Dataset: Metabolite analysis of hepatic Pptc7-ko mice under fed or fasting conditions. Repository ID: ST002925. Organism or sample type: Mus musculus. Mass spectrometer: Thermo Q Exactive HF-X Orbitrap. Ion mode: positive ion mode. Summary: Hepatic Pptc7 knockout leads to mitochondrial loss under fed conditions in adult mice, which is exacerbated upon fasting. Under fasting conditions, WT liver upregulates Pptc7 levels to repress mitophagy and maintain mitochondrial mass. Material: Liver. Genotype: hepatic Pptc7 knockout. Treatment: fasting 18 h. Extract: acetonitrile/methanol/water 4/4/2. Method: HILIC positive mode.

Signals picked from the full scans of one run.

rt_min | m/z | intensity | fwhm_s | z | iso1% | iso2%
7.13 | 824.553 | 1.1e6 | 9 | - | - | -
7.13 | 88.112 | 1.0e6 | 12 | - | - | -
7.13 | 794.505 | 5.0e5 | 11 | - | - | -
7.14 | 575.502 | 1.3e6 | 4 | - | - | -
7.14 | 728.522 | 5.9e5 | 8 | - | - | -
7.14 | 192.138 | 5.3e5 | 8 | - | - | -
7.15 | 746.567 | 3.3e6 | 6 | 1 | 41 | 14
7.15 | 759.927 | 1.7e6 | 5 | 1 | 41 | -
7.15 | 862.551 | 9.0e5 | 13 | 1 | 59 | -
7.15 | 757.235 | 7.2e5 | 2 | - | - | -
7.15 | 130.122 | 4.3e5 | 7 | - | - | -
7.16 | 102.092 | 2.6e6 | 2 | - | - | -
7.16 | 769.556 | 1.2e6 | 11 | 2 | 68 | -
7.18 | 746.603 | 7.8e5 | 9 | - | - | -
7.18 | 718.537 | 4.3e5 | 3 | - | - | -
7.18 | 774.562 | 1.3e6 | 14 | - | - | -
7.18 | 781.051 | 1.2e6 | 5 | 1 | 79 | -
7.18 | 704.520 | 6.3e5 | 6 | - | - | -
7.18 | 720.552 | 6.3e5 | 6 | - | - | -
7.18 | 113.107 | 3.2e5 | 9 | - | - | -
7.19 | 706.536 | 2.0e6 | 5 | 1 | 46 | -
7.19 | 111.092 | 1.4e6 | 5 | - | - | -
7.19 | 836.545 | 8.2e5 | 6 | - | - | -
7.19 | 258.279 | 6.2e5 | 11 | - | - | -
7.19 | 753.523 | 6.2e5 | 4 | - | - | -
7.19 | 766.534 | 5.9e5 | 5 | 1 | 75 | -
7.19 | 788.542 | 5.7e5 | 5 | - | - | -
7.19 | 720.589 | 5.6e5 | 3 | - | - | -
7.19 | 166.134 | 4.1e5 | 7 | - | - | -
7.19 | 218.211 | 3.6e5 | 10 | - | - | -
7.19 | 343.295 | 3.3e5 | 3 | - | - | -
7.20 | 158.117 | 1.7e6 | 6 | - | - | -
7.20 | 129.102 | 1.7e6 | 3 | - | - | -
7.20 | 307.043 | 1.6e6 | 5 | - | - | -
7.20 | 332.096 | 1.3e6 | 5 | - | - | -
7.20 | 114.066 | 1.2e6 | 10 | - | - | -
7.20 | 680.478 | 1.1e6 | 11 | 1 | 54 | -
7.20 | 130.086 | 8.3e5 | 9 | - | - | -
7.20 | 74.061 | 7.6e5 | 11 | - | - | -
7.20 | 795.067 | 4.9e5 | 6 | - | - | -
7.20 | 148.042 | 4.1e5 | 7 | - | - | -
7.20 | 453.167 | 3.8e5 | 9 | - | - | -
7.20 | 334.295 | 3.7e5 | 9 | - | - | -
7.20 | 130.061 | 3.4e5 | 5 | - | - | -
7.20 | 170.092 | 3.3e5 | 7 | - | - | -
7.21 | 186.185 | 1.6e6 | 6 | - | - | -
7.21 | 130.123 | 1.3e6 | 8 | - | - | -
7.21 | 188.056 | 9.8e5 | 16 | - | - | -
7.21 | 482.323 | 6.1e5 | 10 | - | - | -
7.21 | 776.578 | 6.1e5 | 8 | - | - | -
7.21 | 230.186 | 5.3e5 | 4 | - | - | -
7.21 | 313.284 | 5.1e5 | 13 | - | - | -
7.21 | 790.558 | 4.6e5 | 6 | - | - | -
7.21 | 759.922 | 3.8e5 | 4 | - | - | -
7.21 | 128.143 | 3.8e5 | 6 | - | - | -
7.21 | 274.183 | 3.8e5 | 5 | - | - | -
7.21 | 526.431 | 3.5e5 | 10 | - | - | -
7.21 | 650.438 | 3.4e5 | 8 | - | - | -
7.22 | 865.526 | 2.5e6 | 6 | 1 | 57 | -
7.22 | 158.154 | 2.5e6 | 9 | 1 | 10 | -
7.22 | 685.435 | 1.3e6 | 9 | 1 | 68 | -
7.22 | 415.210 | 7.0e5 | 11 | - | - | -
7.22 | 793.052 | 6.7e5 | 3 | - | - | -
7.22 | 805.050 | 5.9e5 | 3 | - | - | -
7.22 | 914.533 | 5.5e5 | 5 | - | - | -
7.22 | 822.535 | 5.3e5 | 4 | - | - | -
7.22 | 881.501 | 5.0e5 | 7 | 1 | 56 | -
7.22 | 114.091 | 4.7e5 | 10 | - | - | -
7.22 | 526.291 | 4.6e5 | 11 | - | - | -
7.22 | 97.076 | 4.5e5 | 13 | - | - | -
7.22 | 764.535 | 4.1e5 | 3 | - | - | -
7.22 | 333.334 | 4.0e5 | 14 | - | - | -
7.22 | 726.462 | 3.8e5 | 8 | - | - | -
7.22 | 246.242 | 3.8e5 | 12 | - | - | -
7.23 | 102.092 | 3.8e6 | 6 | 1 | 7 | -
7.23 | 441.331 | 2.3e6 | 8 | 1 | 28 | -
7.23 | 274.273 | 2.1e6 | 10 | - | - | -
7.23 | 156.102 | 1.6e6 | 8 | - | - | -
7.23 | 221.169 | 1.1e6 | 8 | 2 | 30 | -
7.23 | 889.526 | 7.9e5 | 7 | - | - | -
7.23 | 131.081 | 7.9e5 | 8 | - | - | -
7.23 | 303.199 | 6.4e5 | 12 | - | - | -
7.23 | 154.097 | 4.0e5 | 5 | - | - | -
7.23 | 202.216 | 3.7e5 | 8 | - | - | -
7.23 | 162.149 | 3.4e5 | 9 | - | - | -
7.23 | 87.100 | 3.4e5 | 9 | - | - | -
7.24 | 104.107 | 1.7e6 | 5 | - | - | -
7.24 | 100.112 | 6.3e5 | 13 | - | - | -
7.24 | 262.191 | 5.7e5 | 25 | - | - | -
7.24 | 101.071 | 5.5e5 | 8 | - | - | -
7.24 | 163.123 | 3.7e5 | 9 | - | - | -
7.25 | 124.087 | 3.1e6 | 6 | 1 | 6 | -
7.25 | 132.102 | 1.6e6 | 7 | - | - | -
7.25 | 137.107 | 9.4e5 | 8 | - | - | -
7.25 | 87.092 | 3.9e5 | 10 | - | - | -
7.25 | 306.263 | 3.7e5 | 8 | - | - | -
7.25 | 134.096 | 3.4e5 | 7 | - | - | -
7.25 | 472.341 | 3.3e5 | 5 | - | - | -
7.26 | 194.138 | 3.0e6 | 7 | - | - | -
7.26 | 255.219 | 1.9e6 | 8 | 2 | 38 | -
